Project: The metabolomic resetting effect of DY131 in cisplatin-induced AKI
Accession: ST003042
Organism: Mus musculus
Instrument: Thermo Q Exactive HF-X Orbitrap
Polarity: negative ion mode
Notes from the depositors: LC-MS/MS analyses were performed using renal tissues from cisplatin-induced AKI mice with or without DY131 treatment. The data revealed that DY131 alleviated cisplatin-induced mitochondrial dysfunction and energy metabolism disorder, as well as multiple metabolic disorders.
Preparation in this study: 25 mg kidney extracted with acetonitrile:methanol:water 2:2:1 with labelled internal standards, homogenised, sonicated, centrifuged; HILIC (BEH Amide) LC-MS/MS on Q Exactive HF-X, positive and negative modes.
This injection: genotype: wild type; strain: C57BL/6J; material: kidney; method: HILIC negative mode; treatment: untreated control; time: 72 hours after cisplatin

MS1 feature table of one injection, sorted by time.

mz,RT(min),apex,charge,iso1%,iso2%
221.030,0.14,3.5e4,-,-,-
128.900,0.15,2.0e4,-,-,-
104.034,0.17,1.8e4,-,-,-
180.041,0.19,2.3e4,-,-,-
340.203,0.19,1.9e4,-,-,-
172.097,0.19,1.8e4,-,-,-
241.119,0.20,1.9e4,-,-,-
269.248,0.22,1.6e4,-,-,-
100.003,0.23,2.2e4,-,-,-
184.937,0.23,1.4e4,-,-,-
150.022,0.25,3.1e4,-,-,-
153.029,0.25,2.4e4,-,-,-
142.050,0.27,5.6e4,-,-,-
170.081,0.27,1.5e4,-,-,-
221.066,0.28,3.0e4,-,-,-
169.061,0.30,2.2e4,-,-,-
391.285,0.30,1.5e4,-,-,-
241.216,0.31,2.1e4,-,-,-
267.090,0.33,2.9e4,-,-,-
164.020,0.34,2.6e4,-,-,-
363.018,0.42,2.5e5,-,-,-
273.007,0.42,1.8e5,-,-,-
87.044,0.44,1.7e5,-,-,-
725.535,0.53,2.5e5,-,-,-
677.535,0.53,2.3e5,-,-,-
268.028,0.53,1.6e5,-,-,-
207.993,0.54,2.5e5,-,-,-
139.937,0.54,1.2e5,-,-,-
109.941,0.54,8.0e4,-,-,-
190.964,0.56,2.3e5,-,-,-
130.943,0.56,2.2e5,-,-,-
115.919,0.56,1.6e5,-,-,-
734.476,0.59,1.3e5,-,-,-
105.018,0.60,2.3e5,-,-,-
217.988,0.60,2.0e5,-,-,-
202.882,0.62,1.9e5,-,-,-
185.117,0.63,1.9e5,-,-,-
121.971,0.69,1.4e5,-,-,-
207.050,0.72,2.0e5,-,-,-
125.928,0.72,1.9e5,-,-,-
483.116,0.72,1.1e5,-,-,-
147.029,0.72,9.6e4,-,-,-
399.274,0.74,2.5e5,-,-,-
377.236,0.74,1.8e5,-,-,-
166.993,0.74,1.5e5,-,-,-
421.259,0.74,1.4e5,-,-,-
445.257,0.74,1.2e5,-,-,-
496.245,0.74,1.2e5,-,-,-
401.290,0.74,9.9e4,-,-,-
161.045,0.74,9.0e4,-,-,-
820.518,0.75,2.4e5,-,-,-
397.258,0.75,2.3e5,-,-,-
375.219,0.75,2.0e5,-,-,-
111.019,0.75,1.8e5,-,-,-
155.960,0.75,1.4e5,-,-,-
109.941,0.75,1.2e5,-,-,-
139.937,0.77,1.8e5,-,-,-
167.978,0.77,1.5e5,-,-,-
242.012,0.77,1.5e5,-,-,-
189.033,0.80,2.3e5,-,-,-
102.018,0.80,2.1e5,-,-,-
195.007,0.80,1.4e5,-,-,-
213.185,0.80,1.4e5,-,-,-
476.278,0.80,1.4e5,-,-,-
149.985,0.80,8.3e4,-,-,-
197.154,0.81,2.3e5,-,-,-
136.942,0.81,1.7e5,-,-,-
152.985,0.81,1.3e5,-,-,-
83.024,0.83,2.0e5,-,-,-
188.019,0.83,1.1e5,-,-,-
191.055,0.83,5.5e4,-,-,-
264.000,0.84,1.3e5,-,-,-
155.107,0.84,8.0e4,-,-,-
86.023,0.84,6.4e4,-,-,-
228.990,0.84,5.2e4,-,-,-
225.006,0.86,1.1e5,-,-,-
169.122,0.86,8.0e4,-,-,-
165.091,0.86,5.2e4,-,-,-
202.017,0.86,3.9e4,-,-,-
845.610,0.88,1.3e5,-,-,-
94.029,0.88,5.4e4,-,-,-
213.149,0.88,3.7e4,-,-,-
448.246,0.88,3.0e4,-,-,-
144.029,0.89,1.2e5,-,-,-
122.600,0.89,3.4e4,-,-,-
351.963,0.91,1.2e5,-,-,-
349.962,0.91,7.6e4,-,-,-
172.024,0.91,7.0e4,-,-,-
347.963,0.91,6.7e4,-,-,-
103.039,0.91,4.7e4,-,-,-
760.491,0.91,4.2e4,-,-,-
131.993,0.91,2.8e4,-,-,-
158.008,0.92,6.8e4,-,-,-
204.050,0.92,5.0e4,-,-,-
84.008,0.92,4.8e4,-,-,-
350.964,0.92,4.2e4,-,-,-
274.923,0.94,8.1e4,-,-,-
236.949,0.94,6.0e4,-,-,-
384.257,0.95,7.9e4,-,-,-
206.154,0.95,5.5e4,-,-,-
386.273,0.95,5.5e4,-,-,-
819.592,0.97,1.8e5,-,-,-
167.001,0.97,1.5e5,-,-,-
239.030,0.97,1.2e5,-,-,-
100.003,0.97,9.9e4,-,-,-
272.925,0.97,6.5e4,-,-,-
176.034,0.97,5.5e4,-,-,-
392.174,0.98,8.5e4,-,-,-
216.014,0.98,6.0e4,-,-,-
795.513,1.00,2.2e5,-,-,-
797.534,1.00,2.2e5,-,-,-
236.105,1.00,1.2e5,-,-,-
408.169,1.00,1.0e5,-,-,-
194.012,1.00,9.7e4,-,-,-
76.969,1.00,5.8e4,-,-,-
248.079,1.00,5.4e4,-,-,-
360.148,1.00,4.9e4,-,-,-
293.175,1.01,2.4e5,-,-,-
874.595,1.01,1.5e5,1,87,-
154.036,1.01,1.3e5,-,-,-
295.227,1.01,1.3e5,-,-,-
163.039,1.01,1.1e5,-,-,-
483.115,1.01,1.1e5,-,-,-
221.154,1.01,8.6e4,-,-,-
167.978,1.01,7.6e4,-,-,-
256.064,1.03,1.6e5,-,-,-
239.164,1.03,1.6e5,-,-,-
222.080,1.03,1.1e5,-,-,-
271.227,1.03,9.7e4,-,-,-
269.211,1.03,7.7e4,-,-,-
368.262,1.03,7.3e4,-,-,-
714.506,1.03,6.4e4,-,-,-
890.590,1.04,2.2e5,1,47,-
185.117,1.04,2.2e5,-,-,-
228.033,1.04,1.7e5,-,-,-
180.113,1.04,1.1e5,-,-,-
719.486,1.04,1.0e5,-,-,-
217.002,1.04,9.9e4,-,-,-
150.022,1.04,8.2e4,-,-,-
183.102,1.04,7.8e4,-,-,-
229.944,1.04,7.6e4,-,-,-
836.582,1.04,6.5e4,-,-,-
370.278,1.04,6.3e4,-,-,-
201.024,1.04,3.0e4,-,-,-
220.046,1.06,1.0e5,-,-,-
277.122,1.06,8.5e4,-,-,-
167.118,1.06,4.6e4,-,-,-
112.050,1.07,2.5e5,-,-,-
888.574,1.07,1.6e5,1,49,-
147.011,1.07,9.3e4,-,-,-
144.044,1.07,7.4e4,-,-,-
183.022,1.07,6.8e4,-,-,-
407.101,1.07,3.9e4,-,-,-
151.060,1.09,1.5e5,-,-,-
161.045,1.09,1.0e5,-,-,-
116.034,1.09,9.1e4,-,-,-
826.595,1.09,8.8e4,-,-,-
824.579,1.09,6.8e4,-,-,-
793.580,1.10,1.1e5,-,-,-
92.024,1.10,4.4e4,-,-,-
254.049,1.12,2.0e5,-,-,-
159.065,1.12,1.2e5,-,-,-
724.522,1.12,6.9e4,-,-,-
144.065,1.12,5.7e4,-,-,-
199.097,1.12,4.0e4,-,-,-
822.565,1.13,9.4e4,1,63,-
191.019,1.13,3.2e4,-,-,-
206.048,1.15,1.4e5,-,-,-
223.081,1.15,5.6e4,-,-,-
227.128,1.15,4.5e4,-,-,-
693.470,1.15,3.5e4,-,-,-
97.039,1.16,1.1e5,-,-,-
320.081,1.16,7.0e4,-,-,-
323.259,1.16,3.9e4,-,-,-
163.006,1.18,9.8e4,-,-,-
263.023,1.18,5.5e4,-,-,-
110.043,1.19,5.1e4,-,-,-
455.069,1.19,4.3e4,-,-,-
299.258,1.21,1.4e5,-,-,-
229.028,1.21,1.4e5,-,-,-
174.016,1.21,9.1e4,-,-,-
183.102,1.21,6.8e4,-,-,-
109.941,1.21,6.2e4,-,-,-
507.272,1.21,3.5e4,-,-,-
768.544,1.22,1.3e5,-,-,-
161.008,1.22,1.3e5,-,-,-
116.034,1.22,8.9e4,-,-,-
132.995,1.22,8.8e4,-,-,-
225.149,1.22,5.1e4,-,-,-
90.026,1.22,4.5e4,-,-,-
92.024,1.22,3.9e4,-,-,-
202.050,1.24,6.1e4,-,-,-
156.969,1.25,1.8e5,-,-,-
293.033,1.25,1.2e5,-,-,-
194.989,1.25,1.0e5,-,-,-
190.035,1.25,6.5e4,-,-,-
211.071,1.27,2.0e5,-,-,-
159.029,1.27,1.8e5,-,-,-
135.044,1.27,9.6e4,-,-,-
202.995,1.27,7.7e4,-,-,-
100.003,1.27,6.6e4,-,-,-
206.154,1.27,3.8e4,-,-,-
287.007,1.28,2.0e5,-,-,-
179.996,1.28,1.2e5,-,-,-
187.097,1.28,3.7e4,-,-,-
482.986,1.30,9.4e4,-,-,-
214.017,1.31,9.5e4,-,-,-
484.984,1.31,9.3e4,-,-,-
166.993,1.33,1.6e5,-,-,-
160.039,1.33,5.2e4,-,-,-
81.952,1.33,5.0e4,-,-,-
196.010,1.34,2.5e5,-,-,-
348.940,1.34,1.7e5,-,-,-
289.067,1.34,1.3e5,-,-,-
238.075,1.34,1.0e5,-,-,-
312.964,1.34,7.1e4,-,-,-
424.990,1.37,2.2e5,-,-,-
218.030,1.37,5.0e4,-,-,-
736.491,1.40,1.0e5,-,-,-
272.059,1.40,6.3e4,-,-,-
127.039,1.43,8.1e4,-,-,-
824.582,1.45,8.5e4,-,-,-
90.027,1.45,5.4e4,-,-,-
166.050,1.46,2.0e5,-,-,-
278.106,1.46,1.1e5,-,-,-
409.081,1.46,7.9e4,-,-,-
96.959,1.46,7.5e4,-,-,-
156.990,1.46,7.3e4,-,-,-
826.595,1.46,5.5e4,-,-,-
891.593,1.48,7.6e4,-,-,-
109.941,1.48,6.5e4,-,-,-
156.000,1.48,6.0e4,-,-,-
179.055,1.49,1.3e5,-,-,-
107.035,1.49,4.7e4,-,-,-
869.609,1.51,1.6e5,-,-,-
127.002,1.52,6.8e4,-,-,-
92.024,1.54,5.2e4,-,-,-
201.112,1.54,3.4e4,-,-,-
894.618,1.55,6.4e4,-,-,-
889.577,1.55,6.2e4,-,-,-
228.990,1.55,5.0e4,-,-,-
138.969,1.57,1.2e5,-,-,-
838.560,1.57,8.2e4,-,-,-
149.962,1.57,7.4e4,-,-,-
208.008,1.57,5.2e4,-,-,-
249.082,1.57,4.6e4,-,-,-
211.047,1.57,3.7e4,-,-,-
178.050,1.58,2.2e5,-,-,-
509.288,1.58,1.1e5,-,-,-
531.272,1.58,6.0e4,-,-,-
158.081,1.58,4.7e4,-,-,-
215.013,1.60,6.1e4,-,-,-
181.086,1.60,5.1e4,-,-,-
128.034,1.61,2.4e5,-,-,-
775.545,1.61,2.3e5,-,-,-
736.493,1.61,2.0e5,-,-,-
175.023,1.61,1.7e5,-,-,-
297.152,1.61,1.7e5,-,-,-
114.026,1.61,1.5e5,-,-,-
277.059,1.61,1.2e5,-,-,-
126.030,1.61,1.0e5,-,-,-
152.985,1.61,8.5e4,-,-,-
183.102,1.61,7.6e4,-,-,-
156.004,1.61,5.6e4,-,-,-
165.054,1.61,5.5e4,-,-,-
131.993,1.63,1.4e5,-,-,-
143.107,1.63,1.2e5,-,-,-
507.271,1.63,1.1e5,-,-,-
822.566,1.63,8.1e4,-,-,-
303.232,1.63,8.1e4,-,-,-
720.497,1.63,7.8e4,-,-,-
209.045,1.63,6.9e4,-,-,-
312.171,1.63,6.6e4,-,-,-
339.199,1.63,6.3e4,-,-,-
240.160,1.63,6.1e4,-,-,-
236.105,1.63,5.0e4,-,-,-
700.529,1.63,4.8e4,-,-,-
227.201,1.63,4.8e4,-,-,-
309.170,1.64,1.9e5,-,-,-
136.942,1.64,1.5e5,-,-,-
251.016,1.64,1.5e5,-,-,-
121.991,1.64,1.4e5,-,-,-
293.175,1.64,1.2e5,-,-,-
154.036,1.64,1.2e5,-,-,-
71.013,1.64,8.9e4,-,-,-
127.014,1.64,7.2e4,-,-,-
351.056,1.64,6.5e4,-,-,-
186.076,1.64,4.0e4,-,-,-
714.506,1.66,1.0e5,1,62,-
116.034,1.66,1.0e5,-,-,-
144.029,1.66,8.1e4,-,-,-
217.097,1.66,6.3e4,-,-,-
221.029,1.66,5.6e4,-,-,-
326.187,1.66,5.0e4,-,-,-
820.599,1.66,4.7e4,-,-,-
244.137,1.67,2.0e5,-,-,-
213.016,1.67,1.4e5,-,-,-
191.019,1.67,1.4e5,-,-,-
199.060,1.69,7.2e4,-,-,-
187.097,1.69,6.3e4,-,-,-
826.595,1.69,5.6e4,-,-,-
162.019,1.69,4.9e4,-,-,-
908.564,1.69,4.3e4,1,58,-
510.291,1.69,4.1e4,-,-,-
329.919,1.70,3.9e4,-,-,-
160.024,1.70,3.6e4,-,-,-
281.051,1.72,7.4e4,-,-,-
313.086,1.73,4.5e4,-,-,-
156.000,1.73,4.2e4,-,-,-
889.577,1.73,3.7e4,-,-,-
327.922,1.75,4.7e4,-,-,-
193.008,1.75,4.6e4,-,-,-
117.927,1.75,3.8e4,-,-,-
239.077,1.75,3.4e4,-,-,-
239.999,1.75,2.7e4,-,-,-
147.029,1.76,1.8e5,-,-,-
153.066,1.76,3.9e4,-,-,-
78.918,1.78,3.8e4,-,-,-
173.117,1.79,6.9e4,-,-,-
724.523,1.79,5.9e4,-,-,-
100.003,1.79,5.3e4,-,-,-
150.022,1.79,3.7e4,-,-,-
185.117,1.81,3.6e4,-,-,-
216.014,1.81,3.6e4,-,-,-
278.987,1.81,2.9e4,-,-,-
272.060,1.84,7.5e4,-,-,-
331.078,1.84,6.6e4,-,-,-
103.980,1.84,5.3e4,-,-,-
290.063,1.84,4.8e4,-,-,-
279.101,1.85,7.8e4,-,-,-
228.990,1.85,3.8e4,-,-,-
184.061,1.87,1.3e5,-,-,-
824.577,1.87,4.5e4,-,-,-
169.086,1.87,2.6e4,-,-,-
768.544,1.88,1.6e5,-,-,-
94.029,1.88,7.7e4,-,-,-
870.616,1.88,6.6e4,-,-,-
170.996,1.88,6.4e4,-,-,-
109.941,1.88,5.8e4,-,-,-
263.043,1.88,5.3e4,-,-,-
330.033,1.88,3.0e4,-,-,-
116.927,1.90,2.4e5,-,-,-
838.560,1.90,7.0e4,1,66,-
303.233,1.90,3.1e4,-,-,-
91.029,1.90,2.8e4,-,-,-
245.140,1.90,2.6e4,-,-,-
249.152,1.90,2.1e4,-,-,-
823.567,1.91,4.4e4,-,-,-
836.580,1.91,3.6e4,-,-,-
196.108,1.91,3.3e4,-,-,-
827.598,1.91,3.2e4,-,-,-
387.253,1.91,2.2e4,-,-,-
187.036,1.93,2.2e5,-,-,-
179.093,1.93,1.5e5,-,-,-
133.049,1.93,8.4e4,-,-,-
160.039,1.93,4.2e4,-,-,-
822.566,1.96,6.4e4,-,-,-
751.546,1.96,4.2e4,-,-,-
213.112,1.96,4.1e4,-,-,-
78.918,1.96,3.7e4,-,-,-
186.059,1.96,3.0e4,-,-,-
207.024,1.98,1.3e5,-,-,-
298.156,1.98,3.1e4,-,-,-
208.984,1.98,2.7e4,-,-,-
153.029,1.98,2.5e4,-,-,-
889.580,1.99,3.0e4,-,-,-
211.133,1.99,3.0e4,-,-,-
227.201,1.99,2.6e4,-,-,-
225.149,2.01,8.5e4,-,-,-
210.149,2.01,4.5e4,-,-,-
412.015,2.01,2.5e4,-,-,-
165.054,2.02,2.1e5,-,-,-
206.031,2.02,2.0e5,-,-,-
195.086,2.02,5.5e4,-,-,-
393.049,2.04,3.9e4,-,-,-
107.049,2.04,3.5e4,-,-,-
183.004,2.04,3.4e4,-,-,-
871.623,2.04,2.8e4,-,-,-
164.020,2.05,2.4e5,-,-,-
794.581,2.05,5.3e4,-,-,-
149.968,2.07,8.7e4,-,-,-
268.130,2.07,2.4e4,-,-,-
179.093,2.08,1.3e5,-,-,-
846.619,2.10,8.4e4,-,-,-
265.074,2.10,3.6e4,-,-,-
215.001,2.11,3.9e4,-,-,-
124.006,2.13,7.9e4,-,-,-
437.074,2.13,3.6e4,-,-,-
199.169,2.13,3.5e4,-,-,-
249.153,2.13,3.3e4,-,-,-
233.154,2.13,2.6e4,-,-,-
252.087,2.14,7.1e4,-,-,-
230.121,2.14,4.6e4,-,-,-
226.144,2.14,2.2e4,-,-,-
197.005,2.16,3.7e4,-,-,-
208.027,2.19,1.6e5,-,-,-
294.207,2.19,6.1e4,-,-,-
320.081,2.19,4.1e4,-,-,-
324.077,2.19,2.5e4,-,-,-
97.003,2.20,2.2e5,-,-,-
